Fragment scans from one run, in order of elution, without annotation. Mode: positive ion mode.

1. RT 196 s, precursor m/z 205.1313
{205.1325:100%, 178.1195:17%, 179.1196:5%, 196.1265:4%, 105.0356:4%, 135.9509:3%, 196.0979:3%, 187.1267:3%}

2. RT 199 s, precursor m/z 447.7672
{133.0863:100%, 89.0601:89%, 439.2549:43%, 177.1128:34%, 210.1161:25%, 188.1044:19%, 439.7549:19%, 166.0895:19%, 254.1440:16%, 436.7756:13%, 144.0769:13%, 232.1311:12%, 428.2705:10%, 221.1395:10%}

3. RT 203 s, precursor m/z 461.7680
{89.0597:100%, 133.0848:71%, 166.0891:32%, 177.1135:31%, 221.1378:23%, 188.1025:22%, 144.0773:19%, 210.1186:19%, 243.1517:15%, 232.1290:12%, 254.1413:12%, 283.1762:11%, 102.0680:9%, 175.0958:9%}

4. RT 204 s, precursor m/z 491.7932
{133.0863:100%, 89.0592:74%, 177.1127:62%, 483.2809:53%, 188.1044:43%, 483.7818:35%, 166.0904:33%, 232.1320:27%, 210.1164:24%, 254.1420:24%, 193.0492:23%, 221.1390:23%, 480.8001:21%, 144.0774:19%}

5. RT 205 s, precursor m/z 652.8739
{89.0598:100%, 133.0850:88%, 644.3671:72%, 644.8649:69%, 437.2371:36%, 87.0424:33%, 645.3834:27%, 641.8961:22%, 642.3818:21%, 481.2622:18%, 221.1369:17%, 331.1710:17%, 453.2064:15%, 574.9933:15%}

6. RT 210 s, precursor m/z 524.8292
{133.0851:100%, 89.0594:88%, 177.1124:49%, 221.1382:45%, 210.1158:22%, 166.0912:21%, 243.1536:18%, 199.1244:17%, 188.1023:17%, 265.1663:15%, 232.1303:12%, 144.0786:12%, 155.0998:11%, 124.0804:11%}

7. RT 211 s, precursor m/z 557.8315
{133.0859:100%, 89.0587:96%, 549.3226:88%, 557.8343:75%, 177.1119:55%, 549.8199:38%, 254.1425:32%, 210.1164:31%, 546.8402:30%, 547.3463:26%, 232.1324:26%, 221.1375:22%, 144.0773:18%, 276.1570:17%}

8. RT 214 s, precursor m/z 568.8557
{133.0841:100%, 89.0595:71%, 177.1133:55%, 166.0900:24%, 221.1391:22%, 567.3048:19%, 265.1653:18%, 103.0382:16%, 87.0448:15%, 568.8481:13%, 80.0557:13%, 243.1551:13%, 199.1282:12%, 188.1015:11%}

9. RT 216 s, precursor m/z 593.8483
{133.0867:100%, 89.0582:58%, 177.1127:37%, 210.1157:23%, 221.1365:22%, 166.0910:21%, 87.0443:16%, 232.1282:15%, 124.0812:13%, 144.0745:13%, 102.0673:11%, 188.1022:11%, 265.1664:11%, 590.8786:11%}

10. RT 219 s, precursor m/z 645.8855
{645.8829:100%, 89.0595:65%, 133.0865:57%, 643.4093:45%, 643.9102:37%, 637.3729:35%, 177.1128:32%, 634.8925:31%, 637.8740:26%, 635.9010:17%, 254.1406:17%, 635.3923:17%, 638.3718:14%, 221.1407:13%}

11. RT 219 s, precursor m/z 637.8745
{133.0862:100%, 89.0595:99%, 177.1120:54%, 188.1042:22%, 210.1148:21%, 221.1381:20%, 265.1649:16%, 634.8929:15%, 254.1425:14%, 232.1308:14%, 144.0759:12%, 295.6923:10%, 276.1550:9%, 635.3992:9%}

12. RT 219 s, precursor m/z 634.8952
{133.0865:100%, 89.0594:58%, 177.1132:41%, 633.3330:34%, 199.1256:26%, 221.1371:22%, 103.0375:17%, 243.1529:17%, 254.1456:15%, 134.0869:15%, 188.1061:14%, 102.0677:14%, 265.1690:14%, 634.8988:13%}

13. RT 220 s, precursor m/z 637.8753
{89.0587:100%, 133.0873:93%, 177.1123:55%, 634.8893:32%, 221.1373:26%, 107.0700:20%, 309.1924:17%, 210.1152:16%, 232.1303:15%, 188.1009:14%, 144.0771:13%, 252.1670:12%, 635.8972:12%, 265.1694:12%}

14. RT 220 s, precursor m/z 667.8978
{667.8980:100%, 665.4185:50%, 89.0593:36%, 133.0851:31%, 659.3833:25%, 656.9113:25%, 659.8893:22%, 665.9230:20%, 177.1113:15%, 221.1389:12%, 657.4128:11%, 144.0789:11%, 254.1425:11%, 265.1634:10%}

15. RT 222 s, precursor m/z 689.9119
{689.9122:100%, 89.0596:63%, 687.9358:63%, 133.0874:53%, 687.4287:26%, 681.3963:26%, 678.9242:23%, 679.4260:18%, 177.1117:17%, 681.8984:15%, 679.9240:13%, 166.0877:12%, 210.1190:11%, 309.1911:10%}

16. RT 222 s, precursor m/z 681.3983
{89.0602:100%, 133.0845:67%, 177.1100:37%, 87.0433:23%, 681.4031:20%, 678.9215:18%, 188.0994:17%, 265.1664:16%, 219.1212:15%, 678.3521:13%, 254.1440:12%, 178.1169:10%, 679.4238:10%, 243.1554:10%}

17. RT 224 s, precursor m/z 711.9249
{711.9254:100%, 709.4492:65%, 133.0844:64%, 709.9513:52%, 89.0602:36%, 221.1404:27%, 703.4135:26%, 177.1143:25%, 144.0724:17%, 701.4442:17%, 700.9417:17%, 124.0807:14%, 701.9494:12%, 703.9213:12%}

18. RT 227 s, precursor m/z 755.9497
{755.9532:100%, 89.0584:70%, 133.0864:65%, 753.4741:48%, 177.1167:28%, 753.9693:26%, 747.9341:22%, 747.4255:18%, 87.0431:13%, 221.1397:11%, 155.0992:10%, 334.2144:10%, 254.1502:10%, 754.0283:10%}

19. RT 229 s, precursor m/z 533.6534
{89.0601:100%, 133.0865:97%, 177.1109:70%, 188.1030:55%, 243.1535:34%, 87.0435:31%, 166.0913:27%, 221.1356:25%, 210.1149:23%, 124.0799:18%, 80.0564:17%, 254.1443:15%, 146.1014:15%, 144.0748:14%}

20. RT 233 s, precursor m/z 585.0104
{133.0877:100%, 89.0596:95%, 188.1072:73%, 177.1114:57%, 579.3242:41%, 221.1404:35%, 117.0892:33%, 210.1215:28%, 215.1347:25%, 287.1562:24%, 80.0536:23%, 243.1530:22%, 279.8041:21%, 175.0957:20%}

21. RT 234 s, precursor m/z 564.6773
{133.0857:100%, 89.0584:63%, 177.1132:42%, 87.0426:26%, 155.1010:25%, 199.1249:22%, 221.1362:20%, 124.0813:19%, 146.0944:18%, 102.0681:14%, 232.1241:9%, 188.1031:8%, 190.1199:8%, 547.3039:7%}

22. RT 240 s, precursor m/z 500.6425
{89.0589:100%, 133.0866:57%, 124.0817:38%, 102.0670:29%, 199.1283:28%, 168.1066:27%, 80.0534:22%, 467.2110:20%, 146.0929:20%, 177.1142:19%, 345.1428:17%, 221.1340:15%, 87.0450:15%, 90.0654:14%}

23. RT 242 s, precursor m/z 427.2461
{427.2460:100%, 425.3111:9%, 191.1146:4%, 310.2159:4%, 117.0829:3%, 146.0929:3%, 112.0812:3%, 219.9301:3%, 124.0767:3%, 177.1151:3%, 147.0812:3%, 233.1692:3%, 389.2691:3%, 391.2070:3%}

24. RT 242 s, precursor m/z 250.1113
{182.0508:100%, 250.1139:81%, 194.0516:15%, 165.0238:12%, 134.0456:12%, 183.0516:11%, 119.0890:8%, 223.1300:6%, 184.1260:5%, 125.0895:5%, 169.0443:5%, 247.0351:5%, 247.9534:5%, 102.9487:4%}

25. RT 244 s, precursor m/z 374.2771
{355.2632:100%, 356.2649:44%, 374.2749:23%, 213.1651:22%, 357.2703:15%, 145.1041:15%, 261.1906:13%, 157.0987:12%, 185.1311:9%, 186.1385:8%, 318.9757:8%, 121.1037:7%, 161.1300:7%, 173.1387:7%}

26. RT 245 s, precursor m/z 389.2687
{371.2587:100%, 353.2471:77%, 389.2654:61%, 325.2576:57%, 197.1396:28%, 245.1445:26%, 369.2430:24%, 199.1473:23%, 207.1495:23%, 159.1195:22%, 354.2476:22%, 185.1320:20%, 231.1713:18%, 213.1631:17%}

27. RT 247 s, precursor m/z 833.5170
{427.2474:100%, 428.2491:28%, 429.2582:16%, 831.5026:13%, 833.5132:4%, 430.2629:4%, 407.2671:3%, 445.2524:3%, 408.2856:2%, 627.8862:2%}

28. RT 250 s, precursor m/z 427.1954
{427.1965:100%, 367.1683:15%, 343.1888:11%, 133.0655:9%, 147.1180:8%, 425.2763:8%, 182.0975:7%, 115.0747:7%, 214.0292:6%, 143.0674:6%, 231.1405:6%, 165.1254:6%, 193.0456:6%, 248.9793:6%}

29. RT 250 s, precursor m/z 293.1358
{293.1399:100%, 233.1166:22%, 151.1087:12%, 155.1399:11%, 146.0559:10%, 189.1159:10%, 95.0860:9%, 107.0887:9%, 83.0826:9%, 223.2190:9%, 257.0951:9%, 277.2126:9%, 179.1466:8%, 84.9589:8%}

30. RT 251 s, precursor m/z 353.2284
{351.1491:100%, 174.1346:79%, 323.0912:67%, 151.1074:65%, 198.1399:65%, 293.1451:65%, 233.1143:60%, 183.1133:58%, 201.1227:58%, 180.9261:56%, 217.1616:56%, 175.1496:54%, 195.1189:54%, 347.3553:52%}

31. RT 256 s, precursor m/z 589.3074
{589.3008:100%, 464.2187:66%, 346.1924:55%, 465.2209:37%, 406.2187:31%, 348.2043:26%, 466.2317:24%, 299.1388:23%, 421.2328:18%, 334.1854:18%, 347.2003:14%, 392.2026:12%, 331.1751:10%, 423.2029:10%}

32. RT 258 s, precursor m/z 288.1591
{288.1568:100%, 203.0711:80%, 175.0752:37%, 137.0584:23%, 115.0537:19%, 109.1028:18%, 228.2318:18%, 253.2152:15%, 171.0612:13%, 217.1130:12%, 172.0527:11%, 183.1772:11%, 204.0685:10%, 265.1627:10%}

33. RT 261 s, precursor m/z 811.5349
{405.2643:100%, 407.2792:95%, 369.2430:68%, 353.2486:60%, 387.2530:44%, 389.2688:43%, 243.1381:29%, 371.2572:27%, 408.2818:26%, 406.2687:25%, 351.2311:22%, 370.2461:20%, 307.2422:15%, 354.2510:14%}

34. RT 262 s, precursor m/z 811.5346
{407.2794:100%, 405.2638:66%, 353.2478:57%, 369.2433:40%, 389.2693:34%, 387.2543:29%, 408.2829:28%, 371.2573:25%, 243.1384:20%, 406.2675:17%, 351.2321:15%, 354.2507:14%, 307.2416:13%, 370.2456:11%}

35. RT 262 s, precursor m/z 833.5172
{427.2462:100%, 429.2609:79%, 428.2495:26%, 430.2651:19%, 407.2778:17%, 833.5145:14%, 353.2472:12%, 831.4998:10%, 424.3054:7%, 628.3803:6%, 389.2682:5%, 371.2581:5%, 408.2812:5%, 627.3734:4%}

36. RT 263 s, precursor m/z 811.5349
{407.2793:100%, 353.2484:65%, 405.2633:51%, 369.2426:42%, 389.2688:40%, 371.2589:27%, 387.2533:25%, 243.1375:24%, 408.2845:24%, 354.2505:16%, 307.2422:14%, 406.2669:14%, 335.2368:13%, 351.2303:12%}

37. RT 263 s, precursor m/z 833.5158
{427.2455:100%, 429.2611:95%, 428.2491:28%, 430.2646:20%, 407.2788:16%, 833.5179:15%, 353.2474:9%, 831.5010:9%, 424.3065:8%, 628.3795:8%, 389.2686:7%, 408.2847:5%, 354.2489:5%, 445.2565:5%}

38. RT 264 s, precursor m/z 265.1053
{265.1049:100%, 241.1242:13%, 223.1181:7%, 231.1096:7%, 235.1142:4%, 205.1103:4%, 233.1231:3%, 158.0993:3%, 198.9469:3%, 238.1638:3%, 81.0637:3%, 222.0911:3%, 243.1239:3%, 252.1397:3%}

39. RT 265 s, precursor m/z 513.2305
{513.2347:100%, 191.1431:17%, 453.2123:17%, 454.2229:15%, 511.2575:12%, 393.1886:10%, 89.0593:10%, 173.1349:9%, 293.1649:8%, 511.2042:8%, 131.0865:7%, 155.0879:7%, 158.0186:7%, 386.1696:7%}

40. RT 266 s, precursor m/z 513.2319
{513.2303:100%, 191.1427:22%, 511.2455:19%, 453.2106:17%, 117.0726:16%, 495.3510:13%, 144.0775:13%, 131.0685:12%, 307.2012:12%, 117.0910:12%, 219.1165:11%, 511.3037:11%, 329.0797:10%, 221.1442:10%}

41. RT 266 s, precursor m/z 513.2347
{513.2288:100%, 511.2453:23%, 453.2132:14%, 327.2063:12%, 222.1351:11%, 131.0710:9%, 210.1128:9%, 89.0598:8%, 191.1181:8%, 394.1851:8%, 451.2251:8%, 493.2164:8%, 368.2241:8%, 273.1856:8%}

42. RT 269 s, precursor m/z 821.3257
{821.3179:100%, 89.0576:12%, 277.2027:12%, 303.1579:11%, 817.3666:11%, 189.0195:11%, 266.1534:9%, 466.2290:9%, 263.0840:9%, 372.1938:9%, 301.2634:9%, 219.0514:8%, 403.0301:8%, 432.1155:8%}

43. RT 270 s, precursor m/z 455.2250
{455.2238:100%, 453.3303:16%, 401.3348:15%, 331.0988:12%, 401.3042:11%, 167.0853:11%, 203.1495:10%, 420.2789:10%, 199.1429:10%, 213.9395:9%, 335.7393:9%, 102.0714:9%, 120.0802:9%, 383.3201:9%}

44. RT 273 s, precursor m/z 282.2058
{282.2054:100%, 227.1869:12%, 177.1113:9%, 187.1549:9%, 263.1317:9%, 91.0503:8%, 93.0680:7%, 192.1469:7%, 155.0730:6%, 173.9236:6%, 263.1565:6%, 257.0661:5%, 215.0221:5%, 234.9836:5%}

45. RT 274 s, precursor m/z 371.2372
{371.2378:100%, 369.1894:24%, 332.0966:11%, 298.9950:10%, 311.1897:10%, 148.1183:9%, 311.2299:9%, 211.1370:9%, 237.1606:8%, 261.1864:8%, 137.1327:8%, 253.1967:8%, 169.1147:8%, 185.0253:7%}

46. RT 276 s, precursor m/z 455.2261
{455.2247:100%, 395.2015:21%, 365.2607:16%, 453.2406:15%, 189.1636:10%, 385.8729:9%, 145.1007:9%, 237.1464:9%, 403.2752:9%, 236.1721:8%, 98.9818:8%, 423.3414:8%, 111.1146:8%, 333.2082:8%}

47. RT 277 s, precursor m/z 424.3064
{371.2575:100%, 424.3079:54%, 353.2468:31%, 372.2637:31%, 354.2548:13%, 245.1569:11%, 335.2340:10%, 389.2688:10%, 336.2440:7%, 229.1551:5%, 353.2004:5%, 161.1332:5%, 211.1460:4%, 390.2698:4%}

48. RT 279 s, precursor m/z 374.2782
{355.2628:100%, 356.2664:33%, 374.2760:11%, 161.1313:10%, 185.1331:8%, 159.1188:8%, 245.1568:8%, 254.2010:7%, 145.1009:6%, 239.1797:6%, 357.2687:6%, 199.1494:6%, 213.1627:5%, 197.1311:5%}

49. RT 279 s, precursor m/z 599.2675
{599.2696:100%, 539.2640:22%, 217.1569:21%, 479.2305:15%, 465.2639:12%, 308.1861:10%, 145.1035:9%, 597.2873:9%, 384.2313:9%, 218.1594:8%, 359.2104:8%, 205.1171:7%, 93.0703:7%, 117.0928:7%}

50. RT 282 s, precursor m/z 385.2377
{385.2430:100%, 231.1375:23%, 163.1080:16%, 383.1800:15%, 131.0843:13%, 225.1275:13%, 263.1249:13%, 175.1167:12%, 367.1830:10%, 147.0851:10%, 199.1567:10%, 127.0759:9%, 275.2017:9%, 278.1988:9%}

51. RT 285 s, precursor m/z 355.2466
{355.2478:100%, 187.1528:9%, 319.2329:9%, 203.1575:8%, 337.1805:8%, 203.1880:8%, 302.1682:8%, 193.1227:8%, 121.0843:7%, 101.0596:7%, 144.0220:7%, 124.0755:7%, 273.2154:7%, 177.1210:7%}

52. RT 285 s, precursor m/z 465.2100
{465.2060:100%, 445.3066:11%, 119.0822:10%, 405.1770:10%, 427.3148:10%, 203.1758:9%, 411.2085:8%, 287.2213:7%, 185.1384:7%, 345.1747:7%, 168.8691:7%, 269.2294:7%, 387.1923:7%, 161.0934:7%}

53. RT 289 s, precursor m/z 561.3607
{561.3605:100%, 558.4216:12%, 239.0186:9%, 243.1539:7%, 196.0842:6%, 367.1942:6%, 211.1684:6%, 145.1057:6%, 162.1396:6%, 545.3477:6%, 168.0911:6%, 393.1495:5%, 272.1448:5%, 559.7524:5%}

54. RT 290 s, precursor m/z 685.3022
{685.3048:100%, 243.1727:26%, 625.2923:25%, 565.2536:24%, 683.2708:20%, 81.0671:18%, 184.1243:17%, 626.2841:17%, 223.1122:14%, 683.3978:14%, 155.1989:13%, 391.1002:13%, 443.2010:13%, 289.1696:12%}

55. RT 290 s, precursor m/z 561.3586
{561.3580:100%, 269.1666:9%, 133.0760:9%, 480.6543:9%, 485.2714:9%, 201.1671:9%, 153.0903:8%, 155.0509:8%, 245.1246:8%, 559.2918:8%, 148.0200:8%, 293.2110:7%, 512.1750:7%, 117.0714:7%}

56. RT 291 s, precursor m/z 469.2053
{469.2005:100%, 147.1160:40%, 467.2305:23%, 410.1846:15%, 467.2843:13%, 409.1909:12%, 349.1611:11%, 148.1183:8%, 117.0758:8%, 347.1839:8%, 433.2935:7%, 85.0307:7%, 349.2023:7%, 189.1666:7%}

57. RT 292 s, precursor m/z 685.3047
{685.3013:100%, 625.2910:24%, 683.3350:18%, 147.0790:16%, 129.0682:16%, 395.1600:14%, 169.1289:12%, 213.0212:12%, 683.2878:12%, 361.1992:12%, 146.0681:12%, 390.1434:12%, 131.1087:11%, 592.2248:11%}

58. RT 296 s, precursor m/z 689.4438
{355.2636:100%, 373.2731:58%, 356.2656:40%, 374.2744:27%, 391.2830:26%, 337.2534:21%, 159.1204:11%, 338.2529:10%, 392.2877:9%, 195.1394:7%, 151.1091:6%, 211.1460:6%, 135.1187:5%, 185.1304:5%}

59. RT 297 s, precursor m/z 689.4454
{355.2634:100%, 373.2734:54%, 391.2849:23%, 356.2639:22%, 337.2534:20%, 374.2782:18%, 338.2547:12%, 145.0983:11%, 159.1149:11%, 392.2942:10%, 229.1563:8%, 357.2751:8%, 173.1343:7%, 686.3085:6%}

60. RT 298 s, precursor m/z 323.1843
{323.1846:100%, 123.1162:52%, 321.1649:17%, 263.1610:16%, 265.1408:13%, 181.1632:11%, 179.1487:10%, 83.0133:9%, 129.0719:7%, 247.1021:7%, 95.0846:7%, 304.1314:7%, 253.0250:6%, 145.1023:6%}

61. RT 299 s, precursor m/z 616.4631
{616.4568:100%, 175.1339:43%, 245.9384:35%, 117.0927:35%, 246.9209:32%, 599.4333:27%, 321.1494:24%, 331.9516:22%, 475.9935:22%, 613.3106:21%, 613.2721:20%, 291.2162:19%, 252.9240:19%, 313.1800:16%}

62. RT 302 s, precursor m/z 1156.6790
{1156.6858:100%, 538.3234:28%, 443.2545:24%, 945.5126:24%, 426.2375:23%, 356.2146:19%, 425.2487:18%, 801.4824:17%, 231.1772:15%, 240.1322:15%, 601.3627:15%, 557.3353:13%, 752.4588:13%, 817.5004:13%}

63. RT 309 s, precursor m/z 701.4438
{389.2686:100%, 371.2557:27%, 353.2466:25%, 390.2734:23%, 335.2382:15%, 354.2514:10%, 406.2875:8%, 372.2614:8%, 407.2792:6%, 295.2112:5%, 197.1362:5%, 147.1151:5%, 229.1654:5%, 173.1321:4%}

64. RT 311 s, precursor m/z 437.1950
{437.1961:100%, 430.1335:20%, 408.1235:9%, 424.1731:8%, 414.1595:8%, 312.9641:6%, 370.9986:5%, 123.1191:5%, 391.1625:5%, 95.0690:5%, 181.0332:5%, 431.1414:5%, 145.1098:5%, 351.3442:5%}

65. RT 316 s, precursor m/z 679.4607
{679.4615:100%, 357.1491:5%, 321.1502:3%, 677.4368:2%, 560.2786:2%, 199.1489:2%, 353.1731:2%, 559.2755:2%, 230.2617:2%, 676.5049:1%, 252.2612:1%, 369.1467:1%, 371.1578:1%, 241.1566:1%}

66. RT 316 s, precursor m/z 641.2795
{641.2808:100%, 639.2996:62%, 199.1473:20%, 581.2590:19%, 521.2333:17%, 519.2479:11%, 579.2820:8%, 128.0648:8%, 143.0883:7%, 257.1948:7%, 459.2307:6%, 259.1731:5%, 638.3752:5%, 161.1312:5%}

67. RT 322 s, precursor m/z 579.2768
{579.2812:100%, 577.3644:19%, 519.2526:18%, 159.1186:18%, 399.2205:12%, 520.2567:11%, 459.2346:10%, 339.2013:10%, 521.2676:9%, 253.1990:9%, 462.2508:9%, 460.2394:9%, 143.0841:8%, 398.3102:8%}

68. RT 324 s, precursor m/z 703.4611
{355.2632:100%, 373.2734:81%, 337.2509:27%, 356.2672:26%, 374.2774:19%, 338.2540:10%, 357.2715:7%, 199.1488:6%, 213.1652:5%, 201.1641:5%, 159.1177:4%, 319.2459:4%, 125.0983:4%, 243.1699:4%}

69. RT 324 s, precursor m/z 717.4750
{355.2625:100%, 373.2735:87%, 337.2541:34%, 356.2647:23%, 374.2795:16%, 338.2589:8%, 243.1743:7%, 319.2435:6%, 408.3106:5%, 241.1965:5%, 357.2698:4%, 145.1025:4%, 213.1638:4%, 217.1572:4%}

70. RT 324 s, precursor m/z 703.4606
{355.2637:100%, 373.2736:100%, 337.2525:36%, 374.2782:22%, 356.2674:20%, 338.2566:11%, 319.2432:6%, 159.1165:5%, 225.1624:5%, 247.1707:5%, 147.1172:5%, 133.1011:4%, 213.1641:4%, 357.2685:4%}

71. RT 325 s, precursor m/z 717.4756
{355.2640:100%, 373.2731:76%, 337.2534:30%, 374.2786:24%, 356.2666:23%, 319.2441:6%, 375.2828:6%, 338.2562:6%, 408.3063:6%, 171.1161:5%, 227.1778:5%, 213.1627:4%, 145.1020:4%, 173.1332:4%}

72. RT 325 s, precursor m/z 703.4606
{355.2642:100%, 373.2731:85%, 356.2675:23%, 337.2567:22%, 374.2755:18%, 145.1038:10%, 213.1626:9%, 338.2497:6%, 285.1914:6%, 225.1658:6%, 241.1946:6%, 371.1635:5%, 187.1504:5%, 375.2781:5%}

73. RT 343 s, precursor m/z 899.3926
{899.3917:100%, 897.4122:63%, 839.3649:20%, 193.0996:15%, 155.0843:12%, 820.5908:9%, 183.1152:9%, 309.1946:8%, 337.2198:8%, 837.3765:8%, 457.2651:8%, 719.3212:8%, 89.0579:7%, 897.4855:7%}

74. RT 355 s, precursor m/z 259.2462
{230.2483:100%, 259.2477:47%, 240.2319:27%, 231.2512:19%, 212.2368:14%, 241.2272:6%, 230.2001:4%, 195.1897:3%, 213.7639:3%, 86.0586:2%, 240.2636:2%, 256.7461:2%, 81.0604:2%, 114.9976:2%}

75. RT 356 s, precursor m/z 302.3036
{302.3078:100%, 284.2948:89%, 282.2783:75%, 240.2338:51%, 285.2986:22%, 254.2927:19%, 283.2797:13%, 252.2641:13%, 170.9798:10%, 274.2808:10%, 94.0714:10%, 250.2776:9%, 138.1247:8%, 133.1042:8%}

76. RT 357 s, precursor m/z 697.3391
{697.3438:100%, 695.3607:72%, 635.3419:12%, 575.3199:12%, 577.3011:11%, 457.2542:10%, 515.2961:10%, 89.0591:9%, 455.2772:9%, 694.3501:9%, 637.3328:8%, 255.2040:7%, 177.1132:7%, 576.3326:7%}

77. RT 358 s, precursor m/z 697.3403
{695.3597:100%, 697.3460:87%, 637.3328:23%, 635.3405:23%, 577.2986:16%, 517.2724:14%, 575.3183:11%, 638.3242:7%, 694.3542:6%, 133.1010:6%, 695.2644:6%, 636.3345:6%, 515.2971:6%, 80.0534:5%}

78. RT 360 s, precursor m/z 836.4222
{279.2105:100%, 781.3679:88%, 339.2300:72%, 737.5085:63%, 836.4154:48%, 721.3505:46%, 760.3806:39%, 759.3769:38%, 399.2584:28%, 400.2607:26%, 145.1012:23%, 481.2557:22%, 738.4987:22%, 129.0688:21%}

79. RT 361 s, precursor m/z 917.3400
{577.1326:100%, 578.1373:31%, 193.0498:20%, 149.0218:12%, 579.1281:6%, 385.0909:6%, 825.5618:5%, 533.1138:5%, 914.4416:5%, 913.4702:4%, 913.4326:4%, 858.4200:4%, 207.1129:4%, 617.3476:3%}

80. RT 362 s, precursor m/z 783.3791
{783.3780:100%, 781.4003:69%, 723.3412:21%, 721.3785:21%, 663.3408:15%, 543.3162:14%, 541.3099:13%, 603.3244:13%, 780.3912:13%, 661.3572:11%, 661.3193:9%, 779.3698:8%, 724.3525:8%, 779.4031:8%}

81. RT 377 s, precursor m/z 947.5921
{947.5927:100%, 943.6418:12%, 944.6490:4%, 133.0867:4%, 861.4820:3%, 247.2083:3%, 89.0587:3%, 177.1141:2%, 945.6506:1%, 507.2774:1%, 214.1205:1%, 331.1705:1%, 525.3323:1%, 248.2076:1%}

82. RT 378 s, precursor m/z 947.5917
{947.5912:100%, 943.6417:11%, 944.6431:4%, 133.0864:4%, 945.6482:3%, 862.4861:2%, 861.4918:2%, 291.2307:2%, 214.1184:2%, 177.1096:1%, 178.1198:1%, 946.0323:1%, 248.2112:1%, 507.2815:1%}

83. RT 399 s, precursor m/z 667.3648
{667.3672:100%, 665.3868:27%, 607.3453:23%, 547.3204:13%, 487.3001:9%, 664.4747:8%, 548.3325:6%, 608.3550:5%, 605.3644:5%, 121.1017:4%, 427.2795:4%, 365.2818:4%, 663.4629:4%, 133.0905:4%}

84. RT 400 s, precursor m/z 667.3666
{667.3685:100%, 665.3881:36%, 607.3501:28%, 547.3264:14%, 605.3593:8%, 487.3076:8%, 664.4648:8%, 427.2798:7%, 548.3263:7%, 664.3776:7%, 545.3456:6%, 428.2834:6%, 608.3476:6%, 133.0842:5%}

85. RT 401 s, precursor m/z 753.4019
{753.4048:100%, 693.3851:27%, 751.4244:21%, 751.5222:14%, 573.3376:12%, 633.3633:12%, 453.2980:10%, 513.3159:9%, 694.3876:8%, 631.3859:5%, 634.3658:5%, 691.4009:4%, 750.4127:4%, 454.2996:4%}

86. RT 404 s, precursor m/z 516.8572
{133.0864:100%, 89.0597:73%, 177.1128:71%, 508.3453:63%, 232.1318:56%, 417.2405:52%, 166.0907:45%, 508.8472:38%, 254.1438:37%, 188.1051:33%, 210.1164:32%, 516.8584:31%, 417.7406:25%, 276.1573:21%}

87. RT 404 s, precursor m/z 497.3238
{497.3206:100%, 495.2932:95%, 89.0586:30%, 435.2733:23%, 133.0859:20%, 177.1122:19%, 375.2540:13%, 199.1242:12%, 486.3289:11%, 221.1381:10%, 166.0912:10%, 486.8341:8%, 494.3091:8%, 436.2693:8%}

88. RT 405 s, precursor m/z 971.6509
{971.6489:100%, 967.7009:12%, 968.7052:6%, 133.0868:4%, 177.1144:4%, 950.6550:3%, 969.5345:3%, 968.5103:2%, 969.6885:2%, 271.2681:2%, 131.0819:2%, 913.4861:2%, 211.1518:2%, 89.0613:2%}

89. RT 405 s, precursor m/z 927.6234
{927.6238:100%, 925.4811:28%, 923.6694:11%, 924.4970:6%, 923.5021:5%, 924.6731:4%, 865.4496:4%, 925.6766:2%, 745.4125:2%, 866.4605:2%, 565.3506:2%, 685.3915:2%, 805.4333:2%, 625.3719:2%}

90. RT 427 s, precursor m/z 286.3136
{286.3102:100%, 268.3037:35%, 147.1098:9%, 135.1203:9%, 96.0860:8%, 192.1860:7%, 245.0970:7%, 284.3037:6%, 242.2794:5%}

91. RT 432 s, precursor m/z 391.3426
{166.0868:100%, 120.0804:46%, 167.0897:15%, 389.2631:10%, 91.0561:9%, 357.3022:7%, 121.0825:7%, 378.9934:7%, 107.0687:6%, 319.3023:6%, 196.1201:6%, 389.7813:6%, 389.4195:5%, 103.0551:5%}

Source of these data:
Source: Homo sapiens
Instrument: maXis impact HD
Preparation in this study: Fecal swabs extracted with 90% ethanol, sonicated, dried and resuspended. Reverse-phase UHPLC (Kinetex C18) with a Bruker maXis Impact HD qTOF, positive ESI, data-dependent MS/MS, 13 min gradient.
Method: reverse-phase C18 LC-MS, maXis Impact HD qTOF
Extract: 90% ethanol-water
Material: stool (fecal swab)
Title: American Gut Phase 1 - Metabolomics
MassIVE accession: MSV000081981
